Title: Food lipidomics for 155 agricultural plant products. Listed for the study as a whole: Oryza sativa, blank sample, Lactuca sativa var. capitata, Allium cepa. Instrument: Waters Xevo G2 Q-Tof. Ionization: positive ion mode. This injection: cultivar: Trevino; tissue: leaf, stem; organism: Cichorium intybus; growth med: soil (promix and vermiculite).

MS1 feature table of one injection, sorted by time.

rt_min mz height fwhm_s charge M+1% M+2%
9.24 851.7643 3.5e2 6 - - -
9.25 747.6073 1.3e3 9 1 40 13
9.25 1083.7074 1.0e3 8 - - -
9.25 997.8118 7.5e2 6 - - -
9.25 1004.8372 5.3e2 4 - - -
9.25 1021.8715 4.4e2 3 - - -
9.25 1062.8903 3.6e2 6 - - -
9.25 711.4835 3.2e2 4 - - -
9.25 1122.9498 3.1e2 6 - - -
9.26 890.7931 1.2e3 6 - - -
9.26 747.5890 1.0e3 7 - - -
9.26 149.9273 7.3e2 8 - - -
9.26 575.4969 5.7e2 12 - - -
9.26 1081.7214 5.4e2 7 - - -
9.26 693.6282 3.2e2 6 - - -
9.27 889.7704 6.7e2 11 - - -
9.27 241.2024 3.4e2 5 - - -
9.29 995.8576 1.4e3 10 - - -
9.29 688.4819 8.9e2 7 - - -
9.29 747.6238 5.2e2 6 - - -
9.29 433.3707 4.4e2 7 - - -
9.29 718.5362 3.9e2 11 - - -
9.31 878.8112 8.3e2 5 1 56 -
9.31 395.3741 5.4e2 6 - - -
9.31 853.7049 5.0e2 6 1 47 -
9.31 697.4945 4.3e2 7 - - -
9.31 862.7679 4.1e2 11 - - -
9.31 677.6266 3.2e2 6 - - -
9.33 778.7516 9.6e2 4 1 41 -
9.33 890.8037 8.6e2 3 - - -
9.33 842.7772 7.1e2 7 - - -
9.33 954.8505 6.5e2 6 1 66 -
9.33 1513.3615 6.0e2 7 1 146 -
9.35 691.5097 1.2e3 9 - - -
9.35 576.5076 4.4e2 6 - - -
9.35 756.5378 3.6e2 10 - - -
9.35 698.4843 3.3e2 5 - - -
9.36 843.7748 6.3e2 5 - - -
9.36 279.1609 3.5e2 5 - - -
9.36 1526.3823 3.2e2 3 - - -
9.36 872.5833 8.9e2 7 - - -
9.36 149.0242 7.1e2 10 - - -
9.36 713.4970 5.9e2 7 - - -
9.36 217.1978 5.7e2 8 - - -
9.36 537.4415 4.5e2 4 - - -
9.36 1525.3544 4.1e2 6 1 76 -
9.36 1433.0902 4.1e2 3 - - -
9.36 710.4825 3.6e2 9 - - -
9.36 778.7628 3.5e2 3 - - -
9.36 677.6208 3.3e2 8 1 58 -
9.36 139.1229 3.2e2 7 - - -
9.37 905.8427 9.9e2 4 - - -
9.37 871.6062 3.2e2 4 - - -
9.37 781.5363 3.2e2 3 - - -
9.38 696.6563 1.2e3 6 - - -
9.38 1331.2531 7.7e2 6 - - -
9.38 893.5319 5.5e2 7 - - -
9.38 1349.2922 4.5e2 6 - - -
9.38 689.4862 4.0e2 13 - - -
9.38 696.4688 3.5e2 2 - - -
9.39 871.5760 1.3e3 13 - - -
9.39 909.6508 3.9e2 4 - - -
9.39 716.5221 8.4e2 22 - - -
9.39 562.5299 6.4e2 5 - - -
9.39 829.7267 6.4e2 2 - - -
9.39 860.8156 4.5e2 5 - - -
9.39 782.5548 3.6e2 4 - - -
9.39 708.6693 3.2e2 3 - - -
9.40 683.6521 5.6e2 5 - - -
9.40 682.6506 1.3e3 2 1 43 -
9.40 688.4939 8.6e2 5 - - -
9.40 1330.2388 7.0e2 9 1 114 -
9.40 859.7984 5.6e2 4 - - -
9.40 737.7141 5.0e2 1 - - -
9.40 715.5293 4.8e2 2 - - -
9.40 129.1054 3.7e2 3 - - -
9.40 1372.2767 3.6e2 3 - - -
9.41 904.8353 9.0e2 11 - - -
9.41 673.4731 5.6e2 3 - - -
9.41 735.6684 5.3e2 2 - - -
9.41 758.5656 4.8e2 6 - - -
9.41 844.7798 3.8e2 2 - - -
9.41 821.7867 3.5e2 3 - - -
9.41 692.5271 3.4e2 4 - - -
9.41 991.9448 3.4e2 2 - - -
9.41 1348.2762 1.0e3 7 1 37 -
9.41 1332.2759 4.8e2 1 - - -
9.41 723.6732 4.2e2 5 - - -
9.41 1371.2646 3.7e2 3 - - -
9.42 712.4934 1.4e3 28 - - -
9.42 188.9558 6.4e2 4 - - -
9.42 392.2852 5.4e2 2 - - -
9.42 1373.2866 4.0e2 2 - - -
9.42 169.1350 6.8e2 4 - - -
9.42 713.4865 5.9e2 3 - - -
9.42 1374.2843 5.8e2 1 - - -
9.42 719.4604 4.3e2 3 - - -
9.42 758.5765 4.2e2 1 - - -
9.42 716.5405 4.1e2 2 - - -
9.42 1332.2320 3.7e2 3 - - -
9.43 714.5086 1.6e3 3 - - -
9.43 830.7247 6.8e2 2 - - -
9.43 783.5634 3.9e2 1 - - -
9.43 1360.2360 1.3e3 3 - - -
9.43 723.6617 7.9e2 2 - - -
9.43 1332.2562 6.4e2 3 - - -
9.43 1476.0873 5.2e2 5 - - -
9.43 183.1489 4.0e2 2 - - -
9.43 722.6843 3.2e2 3 - - -
9.43 576.5039 3.1e2 1 - - -
9.44 819.7706 1.4e3 2 - - -
9.44 149.0223 8.3e2 4 - - -
9.44 129.1022 6.5e2 2 - - -
9.44 697.4756 5.1e2 2 - - -
9.44 636.6741 4.8e2 2 - - -
9.44 1447.9903 3.7e2 1 - - -
9.44 735.6774 3.4e2 4 - - -
9.44 784.5686 3.4e2 3 - - -
9.44 695.4754 6.3e2 4 - - -
9.44 575.5135 4.5e2 2 - - -
9.44 369.3475 3.3e2 4 - - -
9.44 1331.2346 8.9e2 1 - - -
9.44 736.6771 7.0e2 2 1 38 -
9.44 411.3925 6.3e2 3 - - -
9.44 125.1071 3.3e2 18 - - -
9.45 712.4887 1.2e3 5 - - -
9.45 673.4837 5.9e2 1 - - -
9.45 1349.2478 5.6e2 2 - - -
9.45 694.4556 3.3e2 2 - - -
9.45 830.8031 8.0e2 2 - - -
9.45 688.4876 7.8e2 3 - - -
9.45 860.8003 5.4e2 3 - - -
9.45 1349.2941 3.5e2 2 - - -
9.45 905.8479 3.4e2 2 - - -
9.46 536.4357 8.0e2 7 - - -
9.46 692.5152 3.4e2 3 - - -
9.46 536.4435 7.9e2 3 - - -
9.46 990.9478 4.3e2 2 - - -
9.46 975.8644 3.7e2 3 - - -
9.46 931.8454 3.6e2 3 - - -
9.46 830.6833 3.4e2 3 - - -
9.46 719.4493 3.2e2 2 - - -
9.47 871.5630 1.5e3 4 - - -
9.47 241.2009 4.1e2 1 - - -
9.47 898.8210 3.2e2 2 - - -
9.47 993.8606 6.8e2 2 1 57 -
9.47 149.9356 4.8e2 2 - - -
9.48 636.6665 9.3e2 2 - - -
9.48 715.5157 8.8e2 4 - - -
9.48 829.7103 3.7e2 5 - - -
9.48 756.5461 3.6e2 3 - - -
9.48 830.7919 1.4e3 5 - - -
9.48 688.4987 1.2e3 2 - - -
9.48 1478.0953 4.5e2 1 - - -
9.48 429.3712 4.5e2 3 - - -
9.48 279.1651 3.7e2 3 - - -
9.48 976.8697 4.3e2 6 - - -
9.48 562.5473 3.8e2 1 - - -
9.48 597.4824 3.8e2 5 - - -
9.49 893.5297 8.2e2 2 - - -
9.49 861.8014 6.1e2 2 - - -
9.49 713.4954 5.5e2 6 - - -
9.49 907.6574 4.8e2 2 - - -
9.49 392.2910 4.1e2 3 - - -
9.49 930.8317 3.4e2 4 - - -
9.49 823.7225 7.6e2 1 - - -
9.49 723.6773 4.3e2 3 - - -
9.49 1006.8657 3.7e2 2 1 77 -
9.49 1008.8815 3.7e2 2 - - -
9.49 717.5203 3.5e2 2 1 70 -
9.50 831.7994 9.9e2 3 1 65 28
9.50 1477.0882 7.1e2 4 - - -
9.50 691.5128 7.1e2 3 - - -
9.50 715.4939 4.3e2 4 - - -
9.50 562.5385 8.7e2 5 - - -
9.50 171.1499 5.4e2 1 - - -
9.50 327.3038 5.0e2 4 - - -
9.50 908.6467 4.4e2 7 - - -
9.50 713.4827 4.4e2 2 - - -
9.50 167.0350 3.6e2 7 - - -
9.51 575.4991 5.7e2 5 - - -
9.51 1426.4088 3.4e2 4 - - -
9.52 819.7864 1.4e3 5 1 39 -
9.52 285.2604 5.5e2 4 - - -
9.52 992.8173 5.4e2 3 - - -
9.52 823.7371 5.1e2 6 - - -
9.52 693.4990 3.6e2 3 - - -
9.53 910.6491 7.4e2 3 - - -
9.54 872.5747 8.8e2 9 - - -
9.54 149.9295 8.1e2 9 - - -
9.54 907.6437 8.0e2 4 - - -
9.54 846.8160 4.4e2 3 - - -
9.54 563.5441 4.2e2 1 - - -
9.54 535.4285 3.2e2 5 - - -
9.54 691.5048 6.1e2 4 - - -
9.54 910.6672 4.5e2 4 - - -
9.54 697.4828 4.4e2 5 - - -
9.54 149.0208 6.3e2 2 - - -
9.54 888.8293 4.4e2 1 - - -
9.54 395.3695 3.5e2 2 - - -
